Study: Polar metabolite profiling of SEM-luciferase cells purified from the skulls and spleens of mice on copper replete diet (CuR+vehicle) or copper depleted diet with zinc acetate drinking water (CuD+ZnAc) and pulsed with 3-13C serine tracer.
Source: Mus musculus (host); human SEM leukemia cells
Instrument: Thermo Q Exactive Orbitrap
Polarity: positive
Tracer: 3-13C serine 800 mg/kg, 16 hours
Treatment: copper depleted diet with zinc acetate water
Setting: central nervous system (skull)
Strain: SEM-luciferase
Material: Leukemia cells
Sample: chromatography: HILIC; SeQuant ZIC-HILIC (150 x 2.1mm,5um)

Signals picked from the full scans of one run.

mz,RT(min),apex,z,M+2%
142.086,1.11,1.0e5,-,-
154.097,1.13,7.3e5,-,-
151.097,1.13,6.2e5,-,-
136.086,1.13,5.8e5,-,-
179.092,1.13,5.4e5,-,-
193.108,1.13,5.0e5,-,-
163.097,1.13,4.3e5,-,-
181.108,1.13,4.2e5,-,-
155.092,1.13,4.1e5,-,-
220.116,1.13,4.0e5,-,-
149.081,1.13,3.9e5,-,-
152.081,1.13,3.9e5,-,-
115.086,1.13,3.8e5,-,-
170.092,1.13,3.8e5,-,-
168.112,1.13,3.7e5,-,-
117.065,1.13,3.5e5,-,-
175.097,1.13,3.3e5,-,-
191.092,1.13,3.2e5,-,-
167.092,1.13,3.2e5,-,-
169.108,1.13,3.1e5,-,-
205.106,1.13,3.0e5,-,-
156.076,1.13,2.9e5,-,-
123.066,1.13,2.9e5,-,-
177.113,1.13,2.8e5,-,-
164.092,1.13,2.8e5,-,-
202.108,1.13,2.7e5,-,-
139.097,1.13,2.7e5,-,-
164.081,1.13,2.5e5,-,-
131.081,1.13,2.4e5,-,-
142.097,1.13,2.3e5,-,-
114.066,1.13,2.2e5,-,-
178.108,1.13,2.2e5,-,-
139.086,1.13,2.1e5,-,-
128.081,1.13,1.9e5,-,-
228.119,1.13,1.6e5,-,-
153.076,1.13,1.6e5,-,-
129.102,1.13,1.5e5,-,-
95.060,1.13,1.4e5,-,-
155.081,1.13,1.4e5,-,-
129.065,1.13,1.3e5,-,-
411.336,1.13,1.0e5,-,-
259.081,1.13,9.8e4,-,-
168.945,1.17,2.2e5,-,-
388.250,1.17,1.0e5,-,-
124.039,1.17,1.0e5,-,-
284.212,1.17,8.2e4,-,-
282.269,1.19,1.1e5,-,-
448.207,1.19,1.1e5,-,-
90.055,1.19,1.0e5,-,-
229.175,1.19,9.9e4,-,-
147.080,1.19,9.3e4,-,-
284.285,1.19,8.6e4,-,-
191.163,1.21,1.5e5,-,-
261.061,1.21,9.8e4,-,-
328.161,1.21,8.7e4,-,-
548.194,1.22,1.2e5,-,-
258.162,1.22,1.1e5,-,-
368.148,1.22,1.1e5,-,-
188.127,1.22,9.2e4,-,-
224.161,1.22,8.6e4,-,-
126.102,1.24,3.5e5,-,-
153.113,1.24,1.2e5,-,-
473.314,1.24,9.0e4,-,-
354.971,1.26,1.2e5,-,-
675.643,1.26,1.1e5,-,-
433.364,1.26,1.0e5,-,-
328.991,1.26,1.0e5,-,-
758.537,1.26,1.0e5,-,-
234.181,1.26,8.5e4,-,-
313.106,1.26,8.4e4,-,-
814.657,1.26,8.4e4,-,-
302.221,1.26,7.6e4,-,-
371.144,1.28,3.3e5,-,-
115.050,1.28,1.3e5,-,-
286.088,1.28,1.1e5,-,-
144.157,1.28,1.0e5,-,-
183.137,1.28,9.5e4,-,-
272.214,1.28,8.6e4,-,-
163.075,1.28,8.2e4,-,-
168.065,1.30,1.2e5,-,-
240.176,1.30,1.0e5,-,-
160.901,1.34,1.3e5,-,-
182.080,1.34,1.0e5,-,-
439.356,1.36,1.3e5,-,-
210.194,1.36,1.1e5,-,-
162.091,1.36,1.0e5,-,-
100.075,1.36,8.3e4,-,-
212.199,1.36,7.6e4,-,-
326.364,1.38,3.0e5,-,-
250.886,1.38,1.2e5,-,-
169.169,1.38,1.1e5,-,-
102.091,1.38,9.7e4,-,-
215.180,1.38,8.7e4,-,-
254.115,1.38,8.3e4,-,-
518.223,1.40,1.5e5,-,-
120.044,1.40,9.9e4,-,-
465.348,1.40,9.2e4,-,-
179.092,1.42,4.7e5,-,-
193.108,1.42,4.3e5,-,-
313.106,1.42,8.6e4,-,-
527.401,1.44,1.1e5,-,-
228.155,1.44,1.0e5,-,-
198.112,1.44,9.9e4,-,-
174.112,1.44,8.5e4,-,-
156.990,1.44,7.9e4,-,-
128.118,1.46,2.2e5,-,-
385.159,1.46,1.9e5,-,-
213.158,1.46,1.4e5,-,-
435.194,1.46,1.2e5,-,-
128.106,1.46,1.2e5,-,-
87.055,1.46,1.2e5,-,-
256.169,1.46,1.2e5,-,-
445.309,1.46,1.2e5,-,-
230.243,1.46,1.1e5,-,-
753.487,1.46,9.5e4,-,-
421.210,1.46,9.4e4,-,-
298.335,1.48,2.4e5,-,-
78.955,1.48,2.2e5,-,-
396.373,1.48,1.2e5,-,-
99.091,1.48,1.1e5,-,-
312.264,1.50,1.0e5,-,-
548.195,1.54,1.1e5,-,-
196.132,1.54,1.1e5,-,-
123.066,1.56,7.5e5,-,-
165.113,1.56,7.4e5,-,-
207.122,1.56,6.9e5,-,-
168.112,1.56,6.7e5,-,-
152.081,1.56,6.5e5,-,-
166.097,1.56,6.5e5,-,-
155.092,1.56,6.5e5,-,-
170.092,1.56,6.4e5,-,-
167.092,1.56,6.4e5,-,-
181.108,1.56,6.4e5,-,-
164.081,1.56,5.8e5,-,-
145.097,1.56,5.7e5,-,-
138.066,1.56,5.3e5,-,-
178.108,1.56,5.2e5,-,-
115.086,1.56,5.0e5,-,-
150.102,1.56,5.0e5,-,-
177.113,1.56,5.0e5,-,-
148.086,1.56,5.0e5,-,-
156.076,1.56,4.9e5,-,-
138.102,1.56,4.7e5,-,-
144.113,1.56,4.7e5,-,-
113.070,1.56,4.7e5,-,-
126.066,1.56,4.6e5,-,-
125.082,1.56,4.3e5,-,-
110.071,1.56,4.2e5,-,-
190.108,1.56,4.2e5,-,-
117.065,1.56,4.0e5,-,-
127.086,1.56,3.8e5,-,-
139.097,1.56,3.7e5,-,-
139.086,1.56,3.7e5,-,-
168.076,1.56,3.3e5,-,-
204.086,1.56,3.1e5,-,-
143.081,1.56,3.0e5,-,-
129.102,1.56,2.8e5,-,-
234.072,1.56,2.7e5,-,-
228.119,1.56,2.4e5,-,-
114.066,1.56,2.4e5,-,-
230.135,1.56,2.3e5,-,-
301.129,1.56,2.1e5,-,-
247.160,1.56,2.1e5,-,-
137.070,1.56,2.1e5,-,-
266.165,1.56,2.0e5,-,-
123.091,1.56,1.9e5,-,-
299.150,1.56,1.8e5,-,-
95.060,1.56,1.8e5,-,-
129.065,1.56,1.6e5,-,-
86.060,1.56,1.5e5,-,-
282.123,1.56,1.5e5,-,-
411.355,1.56,1.4e5,-,-
130.097,1.56,1.3e5,-,-
429.363,1.58,1.3e5,-,-
277.190,1.58,1.0e5,-,-
372.219,1.58,9.4e4,-,-
382.323,1.58,9.4e4,-,-
359.354,1.58,9.2e4,-,-
300.205,1.59,1.1e5,-,-
214.251,1.61,1.4e5,-,-
103.086,1.63,5.4e5,-,-
153.113,1.63,5.3e5,-,-
834.496,1.65,3.4e5,-,-
810.495,1.65,2.8e5,1,-
932.595,1.65,2.3e5,-,-
270.308,1.65,1.6e5,-,-
333.320,1.65,1.1e5,-,-
840.544,1.67,6.2e5,1,25
814.528,1.67,5.3e5,1,-
902.547,1.67,4.9e5,1,-
605.515,1.67,3.5e5,-,-
675.643,1.67,2.9e5,-,-
577.485,1.67,2.7e5,-,-
885.518,1.67,2.7e5,1,-
774.509,1.67,2.6e5,-,-
762.497,1.67,2.4e5,1,-
502.213,1.67,1.2e5,-,-
887.536,1.69,7.3e5,1,26
880.561,1.69,5.0e5,-,-
603.500,1.69,3.2e5,-,-
882.576,1.69,3.0e5,-,-
786.495,1.71,1.6e5,-,-
776.524,1.73,4.0e5,-,-
719.311,1.73,3.8e5,-,-
732.307,1.73,3.6e5,-,-
702.505,1.73,3.5e5,-,-
907.577,1.73,3.0e5,-,-
654.298,1.73,2.0e5,-,-
930.399,1.73,2.0e5,-,-
310.299,1.73,1.6e5,-,-
876.531,1.73,1.6e5,-,-
750.511,1.75,6.8e5,-,-
792.525,1.75,6.8e5,-,-
774.568,1.75,5.7e5,1,-
616.142,1.75,5.3e5,-,-
483.034,1.75,4.6e5,-,-
773.593,1.75,4.2e5,-,-
87.623,1.75,3.5e5,-,-
902.367,1.75,3.4e5,-,-
860.585,1.75,3.2e5,-,-
716.489,1.75,3.0e5,-,-
778.541,1.75,2.7e5,-,-
676.269,1.75,2.7e5,-,-
695.325,1.75,2.5e5,-,-
520.321,1.75,2.4e5,-,-
691.280,1.75,2.1e5,-,-
682.330,1.75,1.9e5,-,-
87.622,1.75,1.9e5,-,-
219.054,1.75,1.6e5,-,-
740.489,1.77,6.8e5,-,-
87.399,1.77,6.1e5,-,-
466.146,1.77,6.0e5,-,-
84.507,1.77,5.7e5,-,-
780.558,1.77,5.6e5,-,-
538.485,1.77,5.2e5,-,-
674.254,1.77,5.2e5,-,-
774.604,1.77,5.1e5,1,-
772.552,1.77,5.1e5,-,-
757.525,1.77,4.9e5,-,-
795.577,1.77,4.9e5,-,-
796.552,1.77,4.6e5,1,-
770.572,1.77,4.5e5,-,-
87.398,1.77,4.4e5,-,-
720.556,1.77,4.3e5,1,-
184.072,1.77,4.2e5,-,-
866.012,1.77,4.0e5,-,-
429.264,1.77,3.9e5,-,-
794.536,1.77,3.7e5,-,-
84.620,1.77,3.7e5,-,-
90.066,1.77,3.7e5,-,-
745.560,1.77,3.6e5,-,-
854.540,1.77,3.6e5,1,-
881.565,1.77,3.0e5,-,-
87.511,1.77,2.7e5,-,-
84.285,1.77,2.7e5,-,-
157.169,1.77,2.5e5,-,-
90.064,1.77,2.4e5,-,-
647.148,1.77,2.2e5,-,-
755.544,1.77,2.2e5,-,-
735.305,1.77,2.1e5,-,-
87.175,1.77,2.1e5,-,-
87.735,1.77,2.0e5,-,-
858.571,1.79,3.9e5,-,-
357.198,1.79,3.2e5,-,-
299.150,1.83,7.6e5,-,-
563.231,1.83,6.4e5,1,-
572.402,1.83,6.0e5,-,-
731.573,1.83,4.9e5,-,-
728.525,1.83,4.8e5,-,-
718.541,1.83,4.7e5,-,-
382.276,1.83,4.6e5,-,-
400.284,1.83,4.4e5,-,-
255.116,1.83,4.2e5,-,-
764.490,1.83,4.0e5,-,-
751.514,1.83,3.8e5,-,-
370.313,1.83,3.5e5,-,-
766.541,1.83,3.3e5,-,-
617.148,1.83,3.2e5,-,-
541.083,1.83,3.0e5,-,-
646.366,1.83,2.9e5,-,-
856.555,1.83,2.9e5,-,-
384.255,1.83,2.8e5,-,-
84.618,1.83,2.7e5,-,-
704.485,1.83,2.6e5,-,-
528.377,1.84,7.7e5,-,-
830.538,1.84,7.3e5,1,-
744.557,1.84,6.2e5,-,-
815.604,1.84,5.9e5,1,-
780.521,1.84,5.8e5,1,-
312.314,1.84,5.7e5,-,-
508.934,1.84,5.4e5,-,-
463.338,1.84,5.4e5,-,-
862.597,1.84,5.3e5,1,-
707.508,1.84,5.2e5,-,-
616.429,1.84,4.1e5,-,-
791.592,1.84,4.0e5,-,-
237.107,1.84,4.0e5,-,-
209.115,1.84,3.8e5,-,-
781.561,1.84,3.6e5,-,-
793.525,1.84,3.5e5,-,-
741.492,1.84,3.5e5,-,-
454.347,1.84,3.4e5,-,-
358.278,1.84,3.3e5,-,-
372.219,1.84,2.8e5,-,-
811.637,1.84,2.8e5,-,-
748.547,1.84,2.7e5,-,-
86.951,1.84,2.5e5,-,-
424.988,1.84,2.5e5,-,-
202.179,1.84,2.4e5,-,-
773.556,1.84,2.4e5,-,-
364.325,1.84,2.3e5,-,-
86.950,1.84,2.2e5,-,-
771.576,1.84,2.1e5,-,-
326.994,1.86,6.3e5,-,-
103.086,1.86,5.9e5,-,-
505.381,1.86,5.8e5,-,-
330.250,1.86,5.2e5,-,-
470.940,1.86,4.2e5,-,-
335.265,1.86,4.2e5,-,-
333.153,1.86,4.1e5,-,-
293.165,1.86,4.0e5,-,-
295.179,1.86,3.9e5,-,-
343.171,1.86,3.7e5,-,-
512.383,1.86,3.4e5,-,-
818.606,1.86,3.1e5,-,-
370.203,1.86,2.3e5,-,-
813.651,1.88,7.4e5,1,-
322.245,1.88,4.8e5,-,-
730.505,1.88,4.7e5,1,-
424.341,1.88,4.6e5,-,-
718.504,1.88,4.6e5,1,-
468.360,1.88,4.5e5,-,-
332.317,1.88,4.4e5,-,-
701.524,1.88,3.8e5,-,-
501.085,1.88,3.7e5,-,-
384.291,1.88,3.6e5,-,-
406.978,1.88,3.6e5,-,-
730.540,1.88,3.3e5,-,-
344.227,1.88,3.1e5,-,-
302.221,1.88,3.1e5,-,-
804.520,1.88,3.1e5,-,-
439.327,1.88,3.0e5,-,-
556.408,1.88,2.9e5,-,-
392.235,1.88,2.7e5,-,-
660.455,1.88,2.6e5,-,-
317.158,1.88,2.6e5,-,-
374.271,1.88,2.5e5,-,-
354.232,1.88,2.5e5,-,-
241.175,1.88,2.3e5,-,-
378.949,1.88,2.3e5,-,-
700.539,1.88,2.2e5,-,-
78.174,1.88,1.9e5,-,-
484.919,1.90,7.1e5,-,-
453.342,1.90,6.9e5,-,-
328.991,1.90,5.9e5,-,-
478.935,1.90,5.8e5,-,-
380.318,1.90,5.4e5,-,-
277.191,1.90,4.1e5,-,-
445.220,1.90,4.0e5,-,-
387.173,1.90,3.7e5,-,-
303.220,1.90,3.5e5,-,-
423.301,1.90,3.5e5,-,-
384.277,1.90,3.5e5,-,-
269.203,1.90,3.3e5,-,-
324.224,1.90,2.6e5,-,-
324.276,1.90,2.6e5,-,-
386.307,1.90,2.6e5,-,-
346.242,1.90,2.5e5,-,-
844.623,1.90,2.5e5,-,-
294.252,1.90,2.3e5,-,-
487.069,1.90,2.3e5,-,-
549.943,1.92,5.1e5,-,-
498.070,1.92,4.4e5,-,-
300.205,1.92,4.1e5,-,-
368.245,1.92,3.8e5,-,-
460.242,1.92,3.0e5,-,-
74.060,1.92,2.1e5,-,-
360.221,1.92,1.8e5,-,-
321.228,1.94,7.2e5,-,-
471.042,1.94,4.2e5,-,-
294.216,1.94,3.6e5,-,-
432.225,1.94,3.5e5,-,-
529.399,1.94,3.3e5,-,-
191.106,1.94,2.7e5,-,-
305.257,1.94,2.5e5,-,-
283.181,1.94,2.2e5,-,-
254.205,1.96,4.6e5,-,-
388.193,1.96,4.3e5,-,-
306.114,1.96,3.7e5,-,-
221.114,1.96,3.5e5,-,-
354.268,1.96,3.1e5,-,-
319.213,1.96,2.4e5,-,-
239.159,1.96,1.9e5,-,-
696.404,1.98,6.1e5,-,-
272.214,1.98,5.6e5,-,-
350.289,1.98,5.2e5,-,-
368.297,1.98,5.0e5,-,-
305.236,1.98,5.0e5,-,-
692.373,1.98,4.6e5,-,-
322.281,1.98,4.2e5,-,-
